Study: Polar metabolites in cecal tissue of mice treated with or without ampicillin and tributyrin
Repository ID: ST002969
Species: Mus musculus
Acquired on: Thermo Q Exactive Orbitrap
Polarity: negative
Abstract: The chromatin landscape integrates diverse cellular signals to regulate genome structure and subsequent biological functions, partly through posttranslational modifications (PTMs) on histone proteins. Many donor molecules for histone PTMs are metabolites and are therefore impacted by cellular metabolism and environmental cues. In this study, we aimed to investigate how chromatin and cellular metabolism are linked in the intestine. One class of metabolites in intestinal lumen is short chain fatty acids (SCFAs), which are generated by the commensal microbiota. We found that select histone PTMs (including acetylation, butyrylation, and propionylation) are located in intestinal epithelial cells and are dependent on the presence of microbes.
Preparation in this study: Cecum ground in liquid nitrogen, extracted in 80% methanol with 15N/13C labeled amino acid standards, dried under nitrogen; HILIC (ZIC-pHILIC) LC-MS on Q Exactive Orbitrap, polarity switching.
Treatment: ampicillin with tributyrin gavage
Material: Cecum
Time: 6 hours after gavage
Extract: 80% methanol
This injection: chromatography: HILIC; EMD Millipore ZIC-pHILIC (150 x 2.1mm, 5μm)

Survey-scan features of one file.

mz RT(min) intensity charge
622.783 18.86 1.3e5 -
472.850 18.86 1.2e5 -
500.845 18.86 1.1e5 1
592.773 18.86 7.2e4 -
562.763 18.86 7.1e4 -
594.790 18.86 7.1e4 -
564.778 18.86 6.0e4 -
168.952 18.89 3.1e5 -
113.024 18.89 1.8e5 -
356.862 18.89 1.7e5 -
358.878 18.89 1.6e5 -
386.873 18.89 1.5e5 -
328.867 18.89 8.7e4 -
166.054 18.89 6.0e4 -
292.888 18.89 5.7e4 -
208.927 18.89 5.6e4 -
454.861 18.89 3.7e5 1
538.822 18.89 2.5e5 1
606.810 18.89 2.2e5 1
456.876 18.89 2.0e5 1
510.827 18.89 1.6e5 -
508.811 18.89 1.5e5 -
480.816 18.89 1.4e5 -
478.801 18.89 1.3e5 -
578.815 18.89 1.2e5 -
576.799 18.89 1.2e5 -
548.804 18.89 1.1e5 -
546.789 18.89 1.0e5 -
450.806 18.89 8.2e4 -
568.833 18.89 7.5e4 -
644.786 18.89 7.3e4 -
690.771 18.89 7.2e4 -
518.794 18.89 6.1e4 -
584.766 18.89 5.8e4 -
332.922 18.92 3.5e5 -
272.901 18.92 3.1e5 -
204.913 18.92 2.5e5 -
213.002 18.92 9.5e4 -
388.888 18.92 7.6e4 -
304.909 18.92 5.7e4 -
522.848 18.92 4.0e5 1
590.835 18.92 3.6e5 1
492.837 18.92 2.6e5 1
494.853 18.92 2.6e5 1
464.842 18.92 2.4e5 1
484.871 18.92 2.0e5 1
462.827 18.92 2.0e5 1
562.841 18.92 1.9e5 1
560.825 18.92 1.8e5 1
532.830 18.92 1.7e5 1
530.815 18.92 1.7e5 1
552.858 18.92 1.4e5 1
674.797 18.92 1.1e5 -
524.864 18.92 9.2e4 -
614.776 18.92 7.3e4 -
742.785 18.92 6.9e4 -
646.804 18.92 6.8e4 -
616.794 18.92 6.7e4 -
586.782 18.92 5.7e4 -
304.927 18.95 4.0e5 -
370.899 18.95 2.9e5 -
164.957 18.95 2.2e5 -
372.914 18.95 1.8e5 -
400.909 18.95 1.4e5 -
276.914 18.95 7.0e4 -
658.823 18.95 2.0e5 1
598.802 18.95 1.1e5 1
628.812 18.95 1.1e5 -
630.830 18.95 1.1e5 1
502.820 18.95 1.1e5 -
600.819 18.95 1.1e5 1
570.807 18.95 1.0e5 -
726.811 18.95 9.8e4 1
568.792 18.95 9.5e4 -
500.804 18.95 8.7e4 -
666.789 18.95 7.3e4 -
696.800 18.95 7.1e4 -
698.817 18.95 6.1e4 -
636.779 18.95 5.8e4 -
72.995 18.98 3.7e5 -
342.904 18.98 3.4e5 -
340.888 18.98 2.8e5 -
102.957 18.98 1.9e5 -
312.893 18.98 1.7e5 -
408.876 18.98 1.2e5 -
380.881 18.98 1.1e5 -
244.906 18.98 9.0e4 -
410.891 18.98 8.6e4 -
124.040 18.98 6.2e4 -
478.879 18.99 4.2e5 1
476.863 18.99 4.2e5 1
448.868 18.99 4.2e5 1
468.897 18.99 4.1e5 1
446.853 18.99 3.7e5 1
536.884 18.99 3.1e5 1
440.902 18.99 3.1e5 1
516.856 18.99 3.0e5 1
486.845 18.99 1.9e5 -
508.890 18.99 1.7e5 -
484.830 18.99 1.5e5 -
113.025 19.01 2.8e5 -
106.041 19.01 2.7e5 -
140.978 19.01 1.7e5 -
258.992 19.01 1.2e5 -
144.976 19.01 1.0e5 -
378.865 19.01 7.0e4 -
303.915 19.01 6.5e4 -
310.877 19.01 6.1e4 -
642.849 19.02 3.8e5 1
546.867 19.02 3.6e5 1
544.851 19.02 3.4e5 1
514.840 19.02 2.8e5 1
614.855 19.02 2.3e5 -
582.828 19.02 2.2e5 1
612.838 19.02 2.1e5 1
584.844 19.02 1.9e5 -
710.837 19.02 1.9e5 1
554.833 19.02 1.6e5 -
552.817 19.02 1.6e5 -
680.826 19.02 1.1e5 -
682.842 19.02 1.1e5 -
650.816 19.02 1.1e5 1
620.805 19.02 1.0e5 1
778.824 19.02 9.7e4 -
622.821 19.02 9.4e4 -
524.822 19.02 7.6e4 -
590.796 19.02 7.3e4 -
592.810 19.02 7.2e4 -
604.871 19.02 7.1e4 -
748.814 19.02 7.0e4 -
688.792 19.02 6.5e4 1
522.807 19.02 6.2e4 -
628.772 19.02 5.6e4 -
150.963 19.04 5.6e5 -
84.009 19.04 4.0e5 -
162.960 19.04 3.8e5 -
168.973 19.04 3.0e5 -
422.912 19.04 2.8e5 -
280.989 19.04 1.4e5 -
322.914 19.04 6.0e4 -
438.886 19.05 4.3e5 -
652.832 19.05 9.4e4 -
718.803 19.05 7.2e4 -
720.819 19.05 6.4e4 -
356.941 19.07 5.8e5 1
296.919 19.07 5.7e5 -
128.981 19.07 3.4e5 -
424.928 19.07 2.1e5 -
362.891 19.07 2.0e5 -
206.950 19.07 9.5e4 -
157.012 19.07 9.1e4 -
184.968 19.07 8.4e4 -
154.982 19.07 8.2e4 -
289.956 19.07 8.1e4 -
430.878 19.07 7.9e4 -
191.958 19.07 7.0e4 -
112.947 19.10 2.3e5 -
181.976 19.10 1.6e5 -
254.927 19.10 1.1e5 -
498.866 19.11 5.8e5 1
492.916 19.11 5.0e5 1
596.864 19.11 4.4e5 1
598.880 19.11 4.3e5 1
470.871 19.11 3.8e5 1
694.863 19.11 3.5e5 1
538.859 19.11 3.2e5 1
536.843 19.11 2.8e5 1
468.856 19.11 2.5e5 1
634.841 19.11 2.2e5 1
666.868 19.11 1.9e5 1
576.836 19.11 1.4e5 -
702.829 19.11 1.1e5 1
770.817 19.11 7.3e4 -
742.822 19.11 6.8e4 -
712.811 19.11 5.7e4 -
392.902 19.13 3.3e5 -
153.982 19.13 1.4e5 -
68.996 19.13 1.3e5 -
182.977 19.13 6.2e4 -
566.854 19.14 4.1e5 1
568.870 19.14 4.1e5 1
664.852 19.14 2.2e5 1
588.898 19.14 2.0e5 1
606.847 19.14 2.0e5 -
636.857 19.14 1.9e5 1
604.831 19.14 1.8e5 1
762.850 19.14 1.7e5 1
508.848 19.14 1.4e5 1
574.821 19.14 1.4e5 1
732.840 19.14 1.3e5 1
612.798 19.14 1.3e5 1
672.818 19.14 1.2e5 1
674.834 19.14 1.1e5 1
506.833 19.14 1.1e5 1
440.861 19.14 1.1e5 -
704.845 19.14 1.1e5 1
644.823 19.14 9.9e4 1
800.827 19.14 9.8e4 -
642.808 19.14 9.0e4 1
734.855 19.14 8.8e4 1
